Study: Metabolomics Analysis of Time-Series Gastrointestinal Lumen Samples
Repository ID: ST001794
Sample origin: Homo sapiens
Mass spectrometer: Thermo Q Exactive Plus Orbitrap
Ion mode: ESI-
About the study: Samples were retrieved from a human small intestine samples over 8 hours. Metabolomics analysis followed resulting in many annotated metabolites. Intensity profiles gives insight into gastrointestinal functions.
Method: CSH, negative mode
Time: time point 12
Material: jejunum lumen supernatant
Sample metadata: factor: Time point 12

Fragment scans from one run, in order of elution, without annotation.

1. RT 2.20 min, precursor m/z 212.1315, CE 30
{148.1115, 100}
{146.0958, 45}
{92.0489, 30}
{140.9999, 29}
{136.0421, 21}
{156.0108, 21}
{134.0265, 5}

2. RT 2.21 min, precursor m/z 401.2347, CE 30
{305.2472, 100}
{279.2319, 27}

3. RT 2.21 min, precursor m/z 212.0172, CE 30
{148.1115, 100}
{146.0959, 52}
{140.9997, 34}
{92.0489, 30}
{156.0109, 23}
{136.0421, 21}

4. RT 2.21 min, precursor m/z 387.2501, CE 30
{197.7950, 100}
{307.2541, 34}
{214.6267, 17}
{143.3536, 17}

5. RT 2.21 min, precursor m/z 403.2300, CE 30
{305.2472, 100}

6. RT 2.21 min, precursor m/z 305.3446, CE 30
{287.2367, 100}
{261.2571, 87}

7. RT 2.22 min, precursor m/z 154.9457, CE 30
{154.9457, 100}
{151.8828, 1}
{139.6207, 1}
{104.4582, 1}

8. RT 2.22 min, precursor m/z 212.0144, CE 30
{148.1114, 100}
{146.0957, 51}
{140.9997, 34}
{92.0489, 29}
{156.0107, 24}
{136.0420, 20}
{212.0131, 6}

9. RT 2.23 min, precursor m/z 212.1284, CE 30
{148.1115, 100}
{146.0958, 44}
{140.9998, 32}
{92.0489, 31}
{156.0110, 23}
{136.0422, 23}
{134.0260, 6}

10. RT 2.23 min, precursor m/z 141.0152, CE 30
{141.0180, 100}
{77.0432, 90}

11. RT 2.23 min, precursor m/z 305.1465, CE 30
{76.3098, 100}
{197.9122, 72}

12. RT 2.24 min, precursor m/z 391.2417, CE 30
{197.1766, 100}
{331.2664, 79}
{126.2046, 15}
{119.2439, 13}

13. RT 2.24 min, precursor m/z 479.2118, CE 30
{172.9563, 100}
{154.9457, 77}
{305.2475, 33}

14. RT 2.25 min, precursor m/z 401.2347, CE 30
{305.2472, 100}

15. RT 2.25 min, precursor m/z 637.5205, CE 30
{305.2473, 100}

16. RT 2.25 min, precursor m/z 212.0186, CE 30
{148.1115, 100}
{146.0958, 47}
{92.0489, 31}
{140.9998, 30}
{136.0422, 24}
{156.0107, 21}

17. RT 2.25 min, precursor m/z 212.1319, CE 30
{148.1115, 100}
{146.0958, 52}
{92.0489, 33}
{141.0000, 31}
{136.0421, 26}
{156.0109, 21}
{134.0268, 6}

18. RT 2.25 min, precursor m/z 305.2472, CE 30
{305.2473, 100}
{197.9612, 3}

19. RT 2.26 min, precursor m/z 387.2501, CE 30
{305.2472, 100}
{387.2499, 14}

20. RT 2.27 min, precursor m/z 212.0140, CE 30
{148.1115, 100}
{146.0958, 48}
{92.0489, 33}
{140.9997, 31}
{136.0419, 23}
{156.0110, 21}
{212.0109, 6}

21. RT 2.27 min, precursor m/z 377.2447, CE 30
{264.0951, 100}
{182.3609, 97}
{274.7773, 89}
{154.2636, 85}
{86.4053, 85}

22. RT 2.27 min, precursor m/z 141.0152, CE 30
{141.0191, 100}
{74.0073, 81}
{86.9913, 80}
{123.0998, 78}

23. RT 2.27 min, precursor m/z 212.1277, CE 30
{148.1115, 100}
{146.0958, 55}
{140.9997, 35}
{92.0489, 34}
{136.0420, 27}
{156.0110, 22}
{134.0265, 5}

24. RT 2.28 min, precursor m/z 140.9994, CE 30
{81.8443, 100}
{92.3923, 77}
{81.7321, 77}
{108.0461, 75}
{101.2572, 75}

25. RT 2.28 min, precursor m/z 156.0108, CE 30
{156.0108, 100}
{92.0489, 49}

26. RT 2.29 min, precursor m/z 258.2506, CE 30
{258.2506, 100}
{199.3863, 2}

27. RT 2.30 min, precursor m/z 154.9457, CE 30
{154.9457, 100}
{72.9916, 1}

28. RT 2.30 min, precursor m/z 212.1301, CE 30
{148.1115, 100}
{146.0959, 52}
{140.9998, 35}
{92.0489, 34}
{156.0108, 24}
{136.0421, 23}
{212.1337, 7}
{134.0267, 5}

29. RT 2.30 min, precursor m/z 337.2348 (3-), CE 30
{255.2317, 100}
{337.2346, 30}
{254.9050, 9}

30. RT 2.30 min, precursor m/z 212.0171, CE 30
{148.1115, 100}
{146.0958, 50}
{140.9998, 33}
{92.0488, 31}
{156.0107, 25}
{136.0420, 23}
{134.0262, 5}

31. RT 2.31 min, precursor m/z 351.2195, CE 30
{255.2318, 100}

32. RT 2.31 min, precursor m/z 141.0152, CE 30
{141.0189, 100}
{99.6153, 67}
{90.4440, 66}
{95.0691, 62}
{98.8217, 61}

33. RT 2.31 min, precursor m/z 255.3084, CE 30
{255.2317, 100}
{255.2964, 1}
{255.2821, 1}
{255.1478, 1}

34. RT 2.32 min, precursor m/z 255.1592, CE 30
{255.2317, 100}
{255.1690, 1}
{255.2969, 1}
{255.3109, 1}
{255.2818, 1}

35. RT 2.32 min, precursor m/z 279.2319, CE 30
{279.2316, 100}
{196.8560, 5}

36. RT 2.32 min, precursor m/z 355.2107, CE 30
{255.2318, 100}
{98.9703, 92}
{257.2381, 8}
{256.2353, 6}
{78.9640, 4}

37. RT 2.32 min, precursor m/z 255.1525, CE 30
{255.2317, 100}
{255.1662, 1}
{255.2810, 1}
{255.2944, 1}

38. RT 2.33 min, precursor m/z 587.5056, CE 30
{255.2316, 100}

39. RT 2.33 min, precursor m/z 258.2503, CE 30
{258.2507, 100}
{199.0594, 1}

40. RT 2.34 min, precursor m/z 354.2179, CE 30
{256.2353, 100}
{255.2318, 36}
{258.2508, 19}

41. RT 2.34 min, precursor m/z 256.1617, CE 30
{256.2351, 100}
{256.1706, 1}
{256.3177, 1}
{256.1841, 1}

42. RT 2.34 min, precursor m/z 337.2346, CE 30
{255.2317, 100}
{337.2345, 20}

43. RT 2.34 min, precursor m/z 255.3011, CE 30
{255.2317, 100}
{255.2947, 1}
{255.1665, 1}
{255.1550, 1}

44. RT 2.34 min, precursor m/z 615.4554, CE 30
{255.2318, 100}
{337.2345, 38}
{533.4531, 32}

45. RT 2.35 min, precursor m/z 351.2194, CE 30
{255.2317, 100}

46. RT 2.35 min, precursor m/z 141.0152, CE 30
{141.0191, 100}
{118.8645, 70}
{138.5568, 65}
{96.0514, 62}

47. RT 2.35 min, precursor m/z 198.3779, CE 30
{75.5583, 100}
{157.1789, 91}

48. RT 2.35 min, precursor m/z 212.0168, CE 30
{148.1115, 100}
{146.0959, 45}
{92.0489, 31}
{140.9996, 30}
{136.0423, 25}
{156.0109, 22}
{134.0264, 6}

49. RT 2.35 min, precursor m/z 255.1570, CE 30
{255.2317, 100}
{255.3098, 1}
{255.2975, 1}

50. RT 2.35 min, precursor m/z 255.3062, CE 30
{255.2317, 100}
{255.2948, 1}
{255.1507, 1}

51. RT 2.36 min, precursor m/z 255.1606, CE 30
{255.2317, 100}
{255.1665, 1}
{255.3159, 1}

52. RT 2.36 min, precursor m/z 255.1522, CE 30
{255.2317, 100}
{255.2946, 1}
{255.1662, 1}
{255.1530, 1}

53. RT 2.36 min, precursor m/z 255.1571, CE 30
{255.2317, 100}
{255.1672, 1}
{255.3143, 1}

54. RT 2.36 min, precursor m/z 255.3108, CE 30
{255.2317, 100}
{255.2977, 1}

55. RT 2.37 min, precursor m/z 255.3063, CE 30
{255.2317, 100}
{255.1666, 1}
{255.3150, 1}

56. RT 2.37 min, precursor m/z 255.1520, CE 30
{255.2317, 100}
{255.2974, 1}

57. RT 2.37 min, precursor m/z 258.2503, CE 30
{258.2506, 100}
{198.3380, 1}

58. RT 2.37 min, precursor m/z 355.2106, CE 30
{255.2317, 100}
{98.9702, 90}
{257.2384, 10}
{78.9640, 6}
{256.2356, 5}

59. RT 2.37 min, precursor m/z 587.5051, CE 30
{255.2317, 100}

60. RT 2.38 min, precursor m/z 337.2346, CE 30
{255.2317, 100}
{337.2350, 18}

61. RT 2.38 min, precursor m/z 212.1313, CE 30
{148.1115, 100}
{146.0959, 46}
{140.9997, 36}
{92.0490, 33}
{136.0420, 25}
{156.0108, 22}

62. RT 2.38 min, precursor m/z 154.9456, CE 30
{154.9457, 100}

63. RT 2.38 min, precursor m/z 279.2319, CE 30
{279.2316, 100}
{76.1024, 1}

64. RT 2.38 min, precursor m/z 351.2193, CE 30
{255.2317, 100}

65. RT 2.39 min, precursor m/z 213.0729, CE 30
{213.0767, 100}
{149.1150, 10}
{147.0994, 4}
{142.0031, 2}
{93.0522, 2}
{140.9999, 2}
{157.0143, 2}
{136.0419, 1}
{92.0491, 1}
{148.1112, 1}

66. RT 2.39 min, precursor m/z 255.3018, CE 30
{255.2317, 100}
{255.2951, 1}
{255.1497, 1}

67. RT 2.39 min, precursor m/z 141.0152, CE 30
{134.3038, 100}
{118.2932, 95}

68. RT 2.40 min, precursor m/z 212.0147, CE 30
{148.1115, 100}
{146.0958, 50}
{140.9998, 34}
{92.0490, 30}
{156.0107, 20}
{136.0420, 19}
{134.0266, 4}

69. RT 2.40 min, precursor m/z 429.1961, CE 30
{172.9563, 100}
{154.9455, 69}
{255.2314, 16}

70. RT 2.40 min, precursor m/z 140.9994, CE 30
{92.4314, 100}
{87.8303, 98}
{130.9505, 95}

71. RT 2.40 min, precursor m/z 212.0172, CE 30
{148.1115, 100}
{146.0957, 50}
{140.9998, 35}
{92.0490, 33}
{156.0108, 23}
{136.0421, 21}
{134.0263, 5}

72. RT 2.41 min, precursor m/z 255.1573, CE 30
{255.2317, 100}
{255.1673, 1}
{255.3137, 1}

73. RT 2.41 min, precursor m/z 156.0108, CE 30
{156.0109, 100}
{92.0489, 48}

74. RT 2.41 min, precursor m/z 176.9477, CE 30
{156.9414, 100}
{176.9475, 18}
{94.9789, 11}
{158.9366, 9}

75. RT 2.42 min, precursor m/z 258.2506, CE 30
{258.2508, 100}
{201.2735, 3}
{199.7169, 2}
{163.0509, 2}
{94.4090, 2}
{102.4304, 2}
{84.6709, 2}
{123.9934, 1}
{89.8493, 1}

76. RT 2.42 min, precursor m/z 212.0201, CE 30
{148.1115, 100}
{146.0958, 47}
{140.9998, 35}
{92.0489, 31}
{136.0420, 24}
{156.0108, 23}
{134.0264, 6}

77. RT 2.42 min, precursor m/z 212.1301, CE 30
{148.1114, 100}
{146.0958, 50}
{140.9999, 33}
{92.0489, 32}
{136.0420, 24}
{156.0107, 22}
{134.0265, 5}

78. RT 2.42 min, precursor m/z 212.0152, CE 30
{148.1115, 100}
{146.0958, 48}
{140.9997, 33}
{92.0489, 31}
{136.0420, 25}
{156.0108, 20}
{134.0266, 5}

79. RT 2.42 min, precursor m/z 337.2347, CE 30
{255.2318, 100}
{254.9053, 30}
{337.2335, 19}

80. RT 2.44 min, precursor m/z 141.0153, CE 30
{83.9637, 100}
{100.1254, 97}
{111.1480, 85}

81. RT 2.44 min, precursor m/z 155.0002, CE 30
{72.9916, 100}
{147.1185, 55}

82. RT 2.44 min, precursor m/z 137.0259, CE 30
{94.9788, 100}
{76.9685, 15}
{130.6363, 8}
{86.4640, 8}
{110.1185, 7}
{96.4316, 6}

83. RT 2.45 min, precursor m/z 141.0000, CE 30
{107.3866, 100}
{78.6978, 95}
{80.6258, 87}
{79.6079, 81}
{99.6186, 78}

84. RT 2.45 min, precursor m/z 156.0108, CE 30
{156.0108, 100}
{92.0489, 48}
{78.9716, 4}
{79.9793, 2}

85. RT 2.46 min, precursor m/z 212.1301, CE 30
{148.1115, 100}
{146.0958, 49}
{140.9998, 35}
{92.0490, 33}
{136.0420, 23}
{156.0108, 20}
{134.0265, 5}

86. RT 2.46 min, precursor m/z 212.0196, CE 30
{148.1114, 100}
{146.0959, 47}
{140.9998, 37}
{92.0490, 30}
{136.0421, 25}
{156.0108, 22}
{134.0264, 5}

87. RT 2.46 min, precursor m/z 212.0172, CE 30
{148.1115, 100}
{146.0958, 43}
{92.0489, 32}
{140.9999, 32}
{136.0421, 24}
{156.0109, 20}
{134.0264, 6}

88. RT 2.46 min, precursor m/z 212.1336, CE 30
{148.1115, 100}
{146.0958, 50}
{140.9998, 35}
{92.0489, 34}
{136.0420, 21}
{156.0108, 20}
{212.1343, 8}
{134.0263, 5}

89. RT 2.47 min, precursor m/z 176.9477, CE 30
{156.9414, 100}
{176.9482, 19}
{94.9790, 14}
{158.9369, 10}

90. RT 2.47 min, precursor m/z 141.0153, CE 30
{136.5676, 100}
{94.0593, 91}

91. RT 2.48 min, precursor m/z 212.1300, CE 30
{148.1115, 100}
{146.0957, 51}
{140.9996, 37}
{92.0489, 29}
{136.0421, 25}
{156.0106, 23}
{134.0266, 6}

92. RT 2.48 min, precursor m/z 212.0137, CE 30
{148.1115, 100}
{146.0958, 48}
{140.9998, 33}
{92.0490, 30}
{136.0420, 25}
{156.0108, 24}
{134.0263, 5}

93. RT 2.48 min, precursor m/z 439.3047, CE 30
{303.3816, 100}
{310.8318, 87}
{233.8691, 86}
{203.1212, 82}
{95.2916, 81}
{133.2770, 77}

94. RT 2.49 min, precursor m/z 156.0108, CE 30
{156.0109, 100}
{92.0490, 46}

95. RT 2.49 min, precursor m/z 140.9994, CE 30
{102.9836, 100}
{73.8489, 96}
{126.3512, 94}
{107.6013, 86}

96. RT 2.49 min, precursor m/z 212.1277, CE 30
{148.1115, 100}
{146.0960, 51}
{140.9997, 38}
{92.0489, 36}
{136.0421, 25}
{156.0108, 25}
{134.0262, 6}
{198.2055, 6}

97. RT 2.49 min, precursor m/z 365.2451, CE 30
{292.8908, 100}
{283.2601, 47}
{321.2401, 32}
{203.1104, 31}
{138.0366, 24}

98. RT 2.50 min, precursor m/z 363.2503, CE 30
{281.2473, 100}
{363.2503, 18}

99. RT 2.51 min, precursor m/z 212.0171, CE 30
{148.1115, 100}
{146.0959, 48}
{140.9997, 34}
{92.0489, 30}
{136.0421, 25}
{156.0109, 22}
{134.0262, 7}

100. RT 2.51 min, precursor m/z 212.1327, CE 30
{148.1115, 100}
{146.0958, 50}
{140.9999, 33}
{92.0489, 32}
{136.0419, 25}
{156.0108, 23}
{134.0264, 7}
